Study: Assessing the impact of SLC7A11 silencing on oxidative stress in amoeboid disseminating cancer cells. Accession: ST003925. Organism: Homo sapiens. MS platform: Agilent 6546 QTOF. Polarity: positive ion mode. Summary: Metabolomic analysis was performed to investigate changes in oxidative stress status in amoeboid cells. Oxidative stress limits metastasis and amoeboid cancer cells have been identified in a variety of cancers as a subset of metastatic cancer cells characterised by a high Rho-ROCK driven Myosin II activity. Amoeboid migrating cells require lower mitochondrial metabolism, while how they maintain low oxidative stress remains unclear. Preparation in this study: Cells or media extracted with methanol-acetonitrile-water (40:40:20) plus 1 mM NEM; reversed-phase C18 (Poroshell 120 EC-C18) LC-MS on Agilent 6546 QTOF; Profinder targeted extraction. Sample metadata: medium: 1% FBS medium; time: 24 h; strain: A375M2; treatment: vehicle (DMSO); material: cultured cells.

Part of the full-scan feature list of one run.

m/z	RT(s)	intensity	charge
431.058	256	5.1e3	-
112.021	256	4.9e3	-
130.097	257	2.9e4	-
183.112	257	2.5e4	1
524.190	257	2.0e4	1
237.133	257	1.2e4	-
256.175	257	9.0e3	-
258.143	257	8.1e3	-
355.043	257	8.0e3	-
293.008	257	7.7e3	-
284.006	257	7.7e3	-
427.006	257	6.5e3	-
578.331	257	5.7e3	-
313.149	257	5.1e3	-
811.115	258	3.1e4	1
827.084	258	2.7e4	1
209.058	258	2.3e4	-
304.987	258	1.8e4	1
668.118	258	1.7e4	1
339.201	258	1.3e4	1
751.190	258	1.2e4	1
1045.212	258	1.1e4	1
555.048	258	1.0e4	-
233.058	258	9.9e3	-
1083.157	258	9.7e3	1
281.088	258	8.6e3	-
1067.193	258	8.4e3	1
126.021	258	7.7e3	-
1105.141	258	6.8e3	1
274.065	258	6.3e3	-
353.216	258	6.2e3	-
1089.176	258	6.1e3	1
1077.146	258	6.0e3	-
247.004	258	5.5e3	-
334.104	258	5.4e3	-
1099.127	258	5.3e3	1
781.151	258	5.3e3	-
543.070	258	5.0e3	-
175.118	258	4.8e3	-
215.101	259	2.8e4	1
402.079	259	2.5e4	1
1023.230	259	2.2e4	1
839.117	259	2.0e4	1
817.133	259	2.0e4	1
311.005	259	2.0e4	-
167.996	259	1.9e4	-
833.101	259	1.9e4	1
283.138	259	1.8e4	1
195.121	259	1.6e4	1
178.016	259	1.5e4	-
450.989	259	1.5e4	-
121.991	259	1.4e4	-
203.222	259	1.3e4	-
1039.197	259	1.2e4	1
225.017	259	1.1e4	-
1061.177	259	1.0e4	1
583.048	259	1.0e4	-
577.030	259	9.5e3	-
440.038	259	9.3e3	-
1111.160	259	8.2e3	1
158.091	259	7.9e3	-
449.012	259	6.3e3	-
434.027	259	5.8e3	-
198.023	259	5.3e3	-
558.048	259	5.2e3	-
805.109	259	5.2e3	-
464.978	260	2.3e4	-
257.055	260	1.6e4	-
951.269	260	1.5e4	1
368.074	260	1.5e4	-
140.001	260	1.5e4	-
235.073	260	1.2e4	-
715.039	260	9.8e3	1
486.958	260	8.3e3	-
303.070	260	8.3e3	-
737.016	260	8.1e3	-
214.001	260	8.0e3	-
752.986	260	6.9e3	-
1001.251	260	5.2e3	-
739.154	261	3.1e4	1
701.208	261	1.4e4	1
777.101	261	8.6e3	-
505.064	261	8.5e3	-
116.070	261	7.1e3	-
159.076	261	5.5e3	-
502.924	261	5.1e3	-
127.086	262	2.9e4	-
473.116	262	2.1e4	1
173.091	262	2.0e4	-
511.075	262	1.9e4	1
783.117	262	7.4e3	1
761.122	262	6.9e3	1
486.960	262	6.8e3	-
175.117	262	5.8e3	-
100.039	263	2.8e4	-
156.092	263	1.7e4	-
127.050	263	1.7e4	-
517.092	263	1.1e4	1
495.098	263	7.5e3	1
727.118	263	6.9e3	-
